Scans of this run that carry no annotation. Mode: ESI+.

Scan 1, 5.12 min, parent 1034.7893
• 514.4569:6
• 638.4557:13
• 697.5261:100
• 698.5235:4
• 999.7198:3
• 1034.7942:54

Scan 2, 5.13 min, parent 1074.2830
• 86.0970:3
• 100.1159:4
• 104.1058:7
• 514.4590:13
• 638.4444:12
• 697.5156:81
• 698.5337:17
• 700.4844:4
• 909.3521:7
• 952.4464:3
• 1012.3934:2
• 1043.2612:31
• 1043.2985:15
• 1074.2944:100

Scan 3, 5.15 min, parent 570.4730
• 83.0879:2
• 88.1105:2
• 89.0597:1
• 100.1132:27
• 133.0887:3
• 177.1106:1
• 191.0925:1
• 251.1941:1
• 279.2233:1
• 279.2420:2
• 297.2355:3
• 323.3389:2
• 371.2287:4
• 385.2056:7
• 418.2970:2
• 418.3305:1
• 419.2995:1
• 428.9770:1
• 435.3619:2
• 453.3385:1
• 453.3731:1
• 459.0184:3
• 478.3640:4
• 483.3281:2
• 507.4730:2
• 510.3634:1
• 512.4668:1
• 517.4408:1
• 535.1585:1
• 535.3660:3
• 535.4667:6
• 552.4161:3
• 553.3529:2
• 553.4388:6
• 553.4847:2
• 570.4679:100

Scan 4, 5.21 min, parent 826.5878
• 184.0728:20
• 808.5815:100
• 826.5884:100

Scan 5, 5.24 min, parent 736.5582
• 184.0726:16
• 678.5046:100
• 736.5520:27

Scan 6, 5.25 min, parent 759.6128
• 184.0731:26
• 701.5582:100
• 759.6036:20

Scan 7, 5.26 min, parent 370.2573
• 55.0555:1
• 79.0588:1
• 86.1012:3
• 88.1093:1
• 93.0725:1
• 100.1144:4
• 118.9200:4
• 162.9474:21
• 199.1452:4
• 222.0243:7
• 226.1162:1
• 239.1398:1
• 262.2517:13
• 353.2565:3
• 361.2527:19
• 370.2582:100

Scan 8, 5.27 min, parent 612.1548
• 73.0449:4
• 191.0003:2
• 207.0319:15
• 207.0410:2
• 223.0616:31
• 265.0271:10
• 266.9998:7
• 281.0506:86
• 297.0829:65
• 299.0654:12
• 355.0670:82
• 371.1071:24
• 373.0828:11
• 487.0503:7
• 595.1173:6
• 595.1432:8
• 612.1625:100

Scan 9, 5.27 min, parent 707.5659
• 184.0744:1
• 494.4708:1
• 494.4999:1
• 500.4828:2
• 518.4969:1
• 524.4974:15
• 648.4917:23
• 707.5630:100

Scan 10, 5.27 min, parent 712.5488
• 59.0643:4
• 184.0743:31
• 500.4670:2
• 524.5200:3
• 540.4761:19
• 653.4477:2
• 653.4734:4
• 664.4689:31
• 665.4528:2
• 700.4846:5
• 701.5578:100

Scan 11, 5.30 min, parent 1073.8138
• 664.4680:13
• 723.5428:100
• 724.5240:3
• 724.5545:4
• 1073.8191:71

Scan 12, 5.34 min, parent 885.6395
• 100.1131:3
• 184.0757:3
• 219.1759:3
• 283.0230:3
• 339.2920:8
• 350.1708:8
• 512.2610:2
• 568.3408:13
• 623.5273:2
• 625.5185:100
• 664.4598:5
• 722.3832:3
• 723.5324:6
• 723.5612:4
• 741.4584:5
• 779.4905:3
• 786.5069:34
• 800.5170:27
• 800.5500:3
• 809.5431:5
• 809.5937:10
• 823.4948:4
• 824.4891:2
• 825.4474:3
• 825.4910:15
• 825.5771:2
• 827.5726:4
• 827.5981:12
• 841.5353:2
• 854.4890:12
• 855.4754:4

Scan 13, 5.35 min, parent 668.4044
• 159.0793:10
• 175.0153:3
• 215.1420:8
• 231.0806:3
• 253.1214:5
• 271.2024:4
• 309.1859:6
• 539.2571:10
• 595.3126:28
• 595.3499:3
• 623.3550:3
• 649.2792:3
• 651.3766:100
• 668.4071:30

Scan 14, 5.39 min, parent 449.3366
• 59.0635:45
• 71.0875:2
• 141.1602:1
• 142.1740:4
• 165.0839:2
• 221.1099:2
• 348.1499:2
• 350.1984:3
• 350.3430:11
• 366.1691:3
• 366.2204:3
• 431.3660:2
• 431.3867:10
• 449.3391:100

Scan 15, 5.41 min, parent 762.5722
• 184.0732:17
• 704.5209:100
• 762.5729:38

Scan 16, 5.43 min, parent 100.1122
• 53.0424:4
• 55.0577:100
• 83.0874:71
• 100.1144:60

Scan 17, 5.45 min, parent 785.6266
• 184.0729:28
• 310.3121:4
• 361.2731:3
• 711.5505:2
• 727.5732:100

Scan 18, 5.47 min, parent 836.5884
• 184.0734:11
• 778.5370:100
• 836.5898:28

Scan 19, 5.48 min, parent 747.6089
• 184.0733:30
• 689.5588:100
• 747.6019:41

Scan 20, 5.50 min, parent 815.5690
• 184.0731:9
• 185.0792:2
• 186.0769:2
• 219.1738:35
• 233.1898:15
• 362.1697:3
• 626.5212:8
• 630.3612:2
• 755.5279:1
• 756.5397:9
• 757.5452:57
• 776.5201:3
• 793.5043:3
• 798.5415:10
• 815.5651:100

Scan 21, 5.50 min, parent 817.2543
• 59.0625:9
• 104.1064:1
• 163.1109:1
• 179.1028:6
• 184.0723:4
• 219.1761:11
• 220.1853:1
• 470.2388:1
• 632.3066:3
• 698.4261:3
• 730.5308:13
• 744.4521:2
• 752.5146:4
• 758.4364:3
• 759.5310:1
• 759.5753:10
• 776.5417:2
• 786.4847:1
• 787.0291:3
• 800.5004:2
• 800.5325:7
• 817.2599:100

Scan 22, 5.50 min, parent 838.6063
• 184.0724:11
• 753.5159:4
• 755.5378:2
• 780.5504:100
• 838.6079:23

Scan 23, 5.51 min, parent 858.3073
• 59.0637:2
• 83.0934:1
• 100.1132:11
• 184.0717:1
• 593.4448:2
• 617.4340:4
• 752.5262:2
• 776.5133:17
• 800.5831:2
• 804.5355:2
• 858.3139:100

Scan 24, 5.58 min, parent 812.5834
• 184.0733:21
• 450.2947:3
• 502.3242:3
• 627.5266:3
• 752.5050:4
• 752.5358:5
• 754.5356:100
• 794.5983:6

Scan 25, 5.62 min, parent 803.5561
• 203.1432:3
• 204.1456:2
• 219.1738:89
• 220.1772:77
• 221.1804:25
• 620.4686:3
• 730.4659:5
• 744.4615:3
• 786.5300:35
• 803.5544:100

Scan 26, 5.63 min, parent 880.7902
• 97.0767:3
• 184.0721:9
• 490.3893:6
• 520.5066:3
• 538.5018:2
• 603.5242:3
• 780.5488:27
• 781.5547:100
• 793.5260:2
• 793.5607:5
• 822.5128:2
• 862.5668:3
• 862.6102:3
• 863.6425:4

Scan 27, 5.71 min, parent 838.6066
• 184.0729:11
• 780.5519:100
• 838.6014:29

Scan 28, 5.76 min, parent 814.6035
• 184.0728:13
• 755.4643:3
• 756.5512:100
• 814.6018:17

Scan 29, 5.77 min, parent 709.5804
• 186.0756:2
• 351.2558:1
• 496.5056:2
• 502.4980:1
• 520.5037:3
• 526.5143:17
• 650.5072:24
• 709.5834:100

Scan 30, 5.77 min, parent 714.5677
• 184.0728:42
• 502.4893:3
• 542.4886:25
• 573.4825:6
• 666.4777:44
• 685.5657:3
• 703.5726:100
• 704.5665:6

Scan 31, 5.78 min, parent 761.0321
• 184.0715:10
• 185.0787:3
• 313.2735:2
• 478.3299:6
• 502.5060:2
• 503.2797:1
• 520.5168:1
• 524.2521:1
• 524.3116:7
• 597.4476:2
• 597.4955:2
• 609.9244:2
• 632.9185:2
• 666.4765:1
• 682.4500:5
• 686.2562:3
• 703.5730:38
• 725.5430:1
• 758.5945:1
• 761.0334:100

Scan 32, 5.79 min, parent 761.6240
• 184.0731:26
• 703.5731:100
• 761.6138:17

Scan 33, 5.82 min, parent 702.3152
• 86.0975:2
• 184.0729:100
• 185.0768:3
• 185.0847:4
• 223.0521:2
• 341.0111:3
• 355.0577:11
• 371.0923:3
• 371.1113:5
• 429.0697:4
• 445.1309:5
• 684.5682:2
• 685.4566:3
• 685.5406:10

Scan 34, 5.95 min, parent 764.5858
• 184.0731:16
• 337.2729:9
• 579.5316:4
• 623.5015:100
• 706.5355:27

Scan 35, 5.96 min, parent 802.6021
• 146.9825:5
• 184.0733:31
• 219.1740:53
• 220.1769:23
• 597.4888:8
• 619.4679:93
• 743.4594:98
• 744.5507:100
• 785.5263:10

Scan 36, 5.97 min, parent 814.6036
• 184.0729:23
• 341.3063:4
• 342.3055:4
• 343.3111:3
• 627.5298:12
• 628.5342:17
• 629.5375:97
• 673.5145:8
• 755.4651:3
• 756.5502:100

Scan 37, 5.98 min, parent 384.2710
• 55.0558:1
• 59.0765:1
• 71.0766:1
• 79.0594:1
• 95.0797:1
• 118.9221:4
• 136.9276:1
• 162.9476:21
• 183.0916:1
• 184.0721:2
• 184.0831:1
• 222.0214:6
• 227.1341:1
• 255.1163:1
• 262.2522:11
• 264.2672:1
• 288.9267:1
• 288.9428:1
• 292.3027:2
• 297.1509:1
• 322.2472:3
• 354.7303:2
• 367.2625:1
• 375.2672:20
• 384.2715:100

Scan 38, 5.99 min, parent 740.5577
• 184.0732:12
• 557.5076:3
• 599.5040:52
• 681.4996:6
• 729.5839:2
• 740.5502:100

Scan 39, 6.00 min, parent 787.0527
• 146.9778:1
• 162.9522:1
• 184.0735:11
• 185.0747:3
• 186.0795:2
• 475.8180:3
• 478.3228:1
• 504.3387:2
• 524.3192:2
• 526.3301:3
• 528.5082:5
• 546.5391:1
• 550.3121:1
• 623.4791:2
• 623.5048:3
• 645.4833:3
• 646.4675:1
• 658.9301:4
• 678.4474:1
• 708.4585:3
• 708.4785:1
• 726.5403:1
• 727.4669:3
• 727.5792:1
• 729.5412:1
• 729.5842:7
• 744.5654:1
• 751.5698:1
• 757.5143:2
• 766.5229:2
• 787.0530:100

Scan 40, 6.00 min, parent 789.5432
• 184.0750:28
• 185.0764:6
• 353.2830:3
• 478.3226:5
• 505.3587:4
• 550.3435:4
• 551.3174:3
• 600.5054:5
• 603.5352:17
• 604.5386:61
• 606.5021:6
• 606.5212:4
• 648.5262:100
• 692.5115:5
• 706.5247:5
• 729.5107:3
• 729.5460:3
• 729.5859:5
• 730.4877:16
• 730.5709:6
• 731.5396:7
• 731.5973:25
• 732.5636:3
• 751.5805:5
• 759.5385:4
• 787.0366:5

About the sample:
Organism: Homo sapiens
Method: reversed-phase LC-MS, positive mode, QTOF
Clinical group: scleroderma, low risk of PAH
Treatment: peak exercise
Material: plasma
Project: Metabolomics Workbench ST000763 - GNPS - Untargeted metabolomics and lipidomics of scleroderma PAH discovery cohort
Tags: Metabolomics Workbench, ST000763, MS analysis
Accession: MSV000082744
